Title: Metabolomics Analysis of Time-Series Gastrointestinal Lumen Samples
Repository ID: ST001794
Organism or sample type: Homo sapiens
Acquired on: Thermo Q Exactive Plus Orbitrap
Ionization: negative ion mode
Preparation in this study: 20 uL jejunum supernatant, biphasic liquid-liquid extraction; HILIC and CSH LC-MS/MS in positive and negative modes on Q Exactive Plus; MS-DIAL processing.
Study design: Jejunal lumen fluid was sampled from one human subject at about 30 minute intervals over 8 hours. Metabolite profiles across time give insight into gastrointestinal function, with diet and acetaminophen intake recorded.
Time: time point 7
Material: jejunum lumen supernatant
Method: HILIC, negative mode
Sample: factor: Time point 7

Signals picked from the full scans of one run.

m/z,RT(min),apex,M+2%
410.126,1.19,8.0e4,-
116.927,1.20,3.7e5,-
135.043,1.20,2.5e5,-
249.006,1.20,2.0e5,-
75.007,1.20,1.0e5,-
338.069,1.20,8.7e4,-
273.043,1.20,8.5e4,-
275.022,1.21,6.4e5,5
211.096,1.21,2.6e5,-
107.023,1.21,1.6e5,-
364.996,1.21,1.1e5,-
261.006,1.21,5.6e5,-
246.991,1.21,5.3e5,-
375.240,1.21,2.0e5,31
213.014,1.21,2.0e5,-
270.170,1.21,9.5e4,-
242.175,1.21,9.4e4,-
206.959,1.21,8.3e4,-
167.033,1.22,1.1e5,-
197.806,1.22,9.9e4,-
153.867,1.22,9.4e4,-
247.027,1.22,8.8e4,-
267.159,1.23,1.1e5,-
140.984,1.23,1.1e5,-
85.003,1.23,8.4e4,-
195.809,1.23,8.1e4,-
256.975,1.23,1.2e5,-
112.986,1.24,1.0e5,-
222.990,1.24,9.6e4,-
204.980,1.24,9.5e4,-
315.135,1.24,8.6e4,-
234.990,1.24,5.2e5,-
167.835,1.24,3.9e5,-
65.013,1.24,2.4e5,-
169.832,1.25,4.8e5,-
133.013,1.25,2.1e5,-
94.923,1.25,1.4e5,-
116.919,1.25,1.4e5,-
171.101,1.25,9.0e4,-
220.975,1.26,3.5e5,6
171.830,1.26,2.3e5,-
319.011,1.26,1.5e5,-
366.100,1.26,2.1e5,-
221.080,1.26,1.1e5,-
84.007,1.27,2.8e5,-
286.985,1.27,2.7e5,4
92.926,1.27,2.0e5,-
117.018,1.28,6.1e5,-
307.012,1.28,4.9e5,4
200.019,1.28,4.6e5,-
263.015,1.28,3.6e5,-
72.991,1.28,3.4e5,-
134.863,1.28,3.1e5,-
99.007,1.28,1.7e5,-
160.934,1.28,1.6e5,-
115.002,1.28,1.2e5,-
154.997,1.28,8.5e4,-
244.975,1.28,8.3e4,-
339.198,1.29,6.1e5,4
61.987,1.29,4.7e5,-
89.023,1.29,4.5e5,-
132.866,1.29,4.1e5,-
116.927,1.29,4.0e5,-
101.932,1.29,2.7e5,-
75.007,1.29,1.3e5,-
98.937,1.29,1.2e5,-
185.080,1.29,1.1e5,-
233.011,1.29,9.9e4,-
103.002,1.29,9.0e4,-
122.023,1.29,8.5e4,-
297.060,1.29,4.6e5,-
136.861,1.29,1.2e5,-
129.054,1.29,1.0e5,-
108.019,1.29,9.2e4,-
122.023,1.30,4.4e5,-
437.089,1.30,1.4e5,-
140.984,1.30,1.0e5,-
184.862,1.31,1.0e5,-
173.117,1.32,1.0e5,-
252.001,1.32,5.6e5,-
337.738,1.32,5.2e5,-
438.647,1.32,4.9e5,-
227.829,1.32,2.3e5,-
313.837,1.32,2.3e5,-
440.643,1.32,2.3e5,-
436.647,1.32,2.2e5,-
472.843,1.32,2.1e5,-
256.894,1.32,2.1e5,-
253.808,1.32,1.6e5,-
448.648,1.32,1.5e5,-
238.931,1.32,1.4e5,-
285.858,1.32,1.2e5,-
224.834,1.32,1.2e5,-
563.551,1.32,1.1e5,-
341.921,1.32,1.1e5,-
471.616,1.32,9.7e4,-
194.891,1.32,9.6e4,-
228.827,1.32,7.9e4,-
443.641,1.33,1.3e5,-
245.803,1.33,1.2e5,-
258.990,1.33,1.1e5,-
344.712,1.33,8.6e4,-
425.053,1.33,8.5e4,-
243.159,1.34,3.8e5,-
270.206,1.34,3.5e5,-
65.013,1.34,2.4e5,-
94.028,1.34,9.7e4,-
220.975,1.34,8.7e4,-
213.962,1.34,7.9e4,-
218.995,1.35,1.6e5,-
274.038,1.35,1.4e5,-
170.974,1.35,1.2e5,-
224.802,1.36,3.7e5,-
226.800,1.36,2.8e5,-
204.980,1.36,2.4e5,-
115.013,1.36,1.3e5,-
285.043,1.36,8.1e4,-
171.065,1.37,1.6e5,-
206.995,1.37,1.4e5,-
299.918,1.37,2.2e5,-
166.049,1.37,2.2e5,-
256.191,1.37,1.9e5,-
538.079,1.37,1.7e5,-
229.143,1.37,1.6e5,-
225.011,1.37,1.2e5,-
61.501,1.37,1.1e5,-
283.109,1.38,1.0e5,-
272.022,1.38,9.5e4,-
188.001,1.39,5.2e5,-
134.893,1.39,3.8e5,-
101.932,1.39,3.2e5,-
319.011,1.39,2.9e5,-
289.019,1.39,1.9e5,39
417.012,1.39,1.4e5,-
227.091,1.39,1.2e5,-
136.890,1.39,1.1e5,-
284.222,1.39,9.4e4,-
232.930,1.39,8.5e4,-
212.001,1.39,5.2e5,-
250.995,1.39,4.2e5,-
261.024,1.39,4.0e5,-
187.023,1.39,2.6e5,-
259.027,1.39,2.6e5,-
160.934,1.39,1.4e5,-
98.937,1.39,1.4e5,-
252.992,1.39,1.3e5,-
221.901,1.39,1.2e5,-
115.038,1.39,1.0e5,-
359.042,1.39,8.7e4,-
372.110,1.40,4.8e5,-
383.006,1.40,2.7e5,-
133.990,1.40,2.2e5,-
415.032,1.40,2.2e5,-
140.984,1.40,9.8e4,-
99.007,1.41,4.0e5,-
245.000,1.41,2.0e5,-
471.167,1.41,1.2e5,-
111.007,1.41,5.8e5,-
534.072,1.41,3.7e5,8
85.028,1.41,3.6e5,-
506.041,1.41,3.2e5,7
278.152,1.41,2.9e5,30
416.191,1.41,2.4e5,-
409.058,1.41,1.8e5,-
300.920,1.41,1.8e5,-
489.015,1.41,1.7e5,-
287.001,1.41,1.6e5,-
510.996,1.41,1.5e5,-
393.012,1.41,1.4e5,-
310.162,1.41,1.4e5,-
153.867,1.41,1.3e5,-
60.543,1.41,1.2e5,-
155.864,1.41,9.4e4,-
147.028,1.41,9.0e4,-
302.980,1.41,8.3e4,-
236.003,1.42,4.2e5,-
71.012,1.42,2.3e5,-
347.024,1.42,1.9e5,-
369.027,1.42,1.8e5,-
83.012,1.42,1.1e5,-
275.999,1.42,1.0e5,-
239.017,1.42,8.6e4,-
61.987,1.43,5.9e5,-
395.006,1.43,4.8e5,-
116.927,1.43,4.2e5,-
101.932,1.43,3.8e5,-
368.079,1.43,3.6e5,-
128.981,1.43,3.0e5,-
370.095,1.43,1.1e5,-
369.172,1.44,2.5e5,-
84.007,1.44,1.7e5,-
154.997,1.44,1.5e5,-
431.136,1.44,1.2e5,-
333.027,1.44,1.2e5,-
195.809,1.44,9.7e4,-
191.055,1.44,9.6e4,-
217.107,1.44,9.4e4,-
115.002,1.44,1.6e5,-
152.985,1.44,1.0e5,-
137.023,1.45,3.6e5,-
92.926,1.45,1.0e5,-
304.996,1.46,6.0e5,4
100.959,1.46,4.1e5,-
131.070,1.46,1.5e5,-
197.806,1.46,1.2e5,-
263.022,1.46,2.3e5,-
274.986,1.46,1.0e5,-
264.136,1.46,8.2e4,-
132.866,1.47,3.8e5,-
220.975,1.47,2.9e5,-
439.069,1.47,2.0e5,-
564.083,1.47,1.4e5,-
260.006,1.47,1.2e5,-
519.025,1.47,9.3e4,-
101.932,1.48,2.8e5,-
275.022,1.48,9.0e4,-
393.063,1.48,3.8e5,-
236.006,1.48,3.4e5,-
163.038,1.48,2.2e5,-
173.925,1.49,9.1e4,-
307.011,1.49,8.8e4,-
129.935,1.49,8.0e4,-
291.017,1.49,4.9e5,-
107.036,1.49,4.6e5,-
478.058,1.49,2.1e5,-
165.018,1.49,1.9e5,-
79.954,1.49,1.8e5,-
483.013,1.49,1.6e5,-
534.120,1.49,1.2e5,-
252.008,1.50,6.1e5,-
132.866,1.50,5.6e5,-
138.054,1.50,2.7e5,-
427.178,1.50,1.6e5,-
297.999,1.50,1.4e5,-
179.881,1.50,1.3e5,-
173.080,1.51,4.8e5,-
423.074,1.51,4.4e5,-
177.039,1.51,2.4e5,-
112.998,1.51,1.6e5,-
96.958,1.51,1.4e5,-
218.995,1.52,2.4e5,-
419.133,1.52,1.1e5,-
173.007,1.53,5.8e5,-
99.007,1.53,4.9e5,-
160.840,1.53,1.2e5,-
145.049,1.53,8.8e4,-
295.021,1.54,5.9e5,30
259.045,1.54,5.2e5,-
263.014,1.54,3.9e5,-
65.013,1.54,2.5e5,-
141.018,1.54,2.5e5,-
322.040,1.54,2.2e5,-
197.806,1.54,1.2e5,-
159.028,1.54,1.2e5,-
195.809,1.54,9.4e4,-
175.023,1.54,6.6e5,-
343.057,1.54,2.4e5,29
133.012,1.54,1.9e5,-
389.123,1.55,2.6e5,-
98.023,1.55,8.4e4,-
241.011,1.56,6.0e5,31
219.013,1.56,5.6e5,-
191.018,1.56,5.4e5,-
132.866,1.56,3.3e5,-
251.040,1.56,3.1e5,-
84.007,1.56,2.8e5,-
98.042,1.56,9.7e4,-
144.029,1.57,2.7e5,-
204.050,1.57,1.6e5,-
248.921,1.57,7.9e4,-
140.984,1.57,1.0e5,-
119.945,1.57,8.8e4,-
199.027,1.58,2.4e5,-
188.998,1.58,1.0e5,-
157.049,1.58,3.3e5,-
84.007,1.58,3.2e5,-
145.013,1.58,2.6e5,-
240.027,1.58,1.1e5,-
127.075,1.58,9.5e4,-
133.013,1.59,2.7e5,-
160.934,1.59,2.3e5,-
115.002,1.59,1.7e5,-
231.030,1.59,8.0e4,-
101.932,1.60,2.8e5,-
132.866,1.60,2.4e5,-
261.006,1.60,2.1e5,6
87.007,1.60,1.1e5,-
113.023,1.60,8.8e4,-
116.927,1.60,5.3e5,-
116.919,1.60,1.5e5,13
94.923,1.60,1.1e5,-
191.055,1.60,1.0e5,-
65.013,1.61,2.5e5,-
92.926,1.61,1.8e5,-
75.007,1.61,1.1e5,-
320.991,1.61,1.1e5,-
112.984,1.61,4.9e5,-
157.049,1.61,4.5e5,-
221.901,1.61,1.5e5,-
145.922,1.61,9.9e4,-
113.059,1.61,8.6e4,-
138.054,1.62,8.2e4,-
117.054,1.63,2.5e5,-
82.952,1.63,1.8e5,-
101.932,1.63,3.1e5,-
99.924,1.63,1.3e5,-
75.007,1.63,1.1e5,-
84.950,1.64,1.1e5,-
138.054,1.64,9.2e4,-
116.927,1.65,4.0e5,-
137.023,1.65,9.5e4,-
89.023,1.66,4.6e5,-
82.952,1.66,4.3e5,-
111.007,1.66,9.9e4,-
65.013,1.66,2.4e5,-
129.018,1.67,6.6e5,-
173.080,1.67,3.7e5,-
244.003,1.67,1.8e5,-
101.023,1.67,1.7e5,-
97.064,1.67,9.7e4,-
179.033,1.67,9.3e4,-
82.952,1.67,3.8e5,-
116.024,1.68,1.3e5,-
99.043,1.68,8.7e4,-
260.986,1.68,1.6e5,-
226.995,1.69,1.2e5,30
61.987,1.70,3.2e5,-
252.008,1.70,1.5e5,-
129.018,1.71,5.0e5,-
83.023,1.71,1.3e5,-
153.867,1.71,1.3e5,-
85.003,1.71,1.1e5,-
136.890,1.71,1.0e5,-
145.049,1.71,8.2e4,-
112.984,1.71,3.3e5,-
503.030,1.71,1.8e5,19
257.818,1.71,1.0e5,-
129.029,1.72,1.7e5,-
255.821,1.72,9.6e4,-
423.074,1.72,9.3e4,-
179.881,1.72,9.2e4,-
297.999,1.72,1.4e5,-
483.013,1.73,3.2e5,-
309.968,1.73,2.5e5,-
359.097,1.73,1.6e5,-
79.956,1.73,1.3e5,-
519.084,1.73,1.2e5,-
65.013,1.73,2.7e5,-
132.866,1.73,2.3e5,-
124.990,1.74,1.0e5,-
218.995,1.74,1.5e5,-
291.017,1.75,2.2e5,-
186.112,1.75,1.8e5,-
287.970,1.75,1.8e5,35
82.952,1.76,4.5e5,-
115.002,1.76,2.9e5,-
101.932,1.76,2.8e5,-
84.950,1.76,1.5e5,-
72.991,1.76,1.4e5,-
187.023,1.76,9.7e4,-
129.018,1.77,6.5e5,-
99.007,1.77,2.3e5,-
188.985,1.77,2.2e5,-
85.028,1.77,1.6e5,-
145.013,1.77,1.5e5,-
242.996,1.77,1.4e5,-
71.012,1.77,1.0e5,-
239.030,1.78,3.7e5,15
133.013,1.78,2.9e5,-
251.990,1.78,2.7e5,34
208.975,1.78,2.5e5,20
216.014,1.78,2.3e5,-
112.986,1.78,1.8e5,-
208.984,1.78,1.5e5,35
172.096,1.78,1.3e5,-
235.995,1.78,8.9e4,-
377.068,1.79,4.4e5,4
65.013,1.79,3.9e5,-
228.009,1.79,4.0e5,-
184.060,1.79,3.6e5,-
502.083,1.79,1.3e5,-
479.007,1.79,1.2e5,-
457.025,1.79,1.1e5,-
121.028,1.80,1.4e5,-
165.018,1.81,4.2e5,-
266.017,1.81,1.5e5,-
103.038,1.83,2.6e5,-
229.034,1.83,4.5e5,-
265.011,1.83,4.1e5,-
159.065,1.83,4.0e5,-
197.021,1.83,3.5e5,33
281.042,1.83,1.5e5,35
267.008,1.83,1.2e5,-
143.033,1.84,1.0e5,-
373.032,1.84,6.3e5,-
383.060,1.84,2.8e5,6
101.932,1.84,2.4e5,-
175.023,1.84,2.2e5,-
375.028,1.84,2.0e5,-
400.050,1.84,1.5e5,-
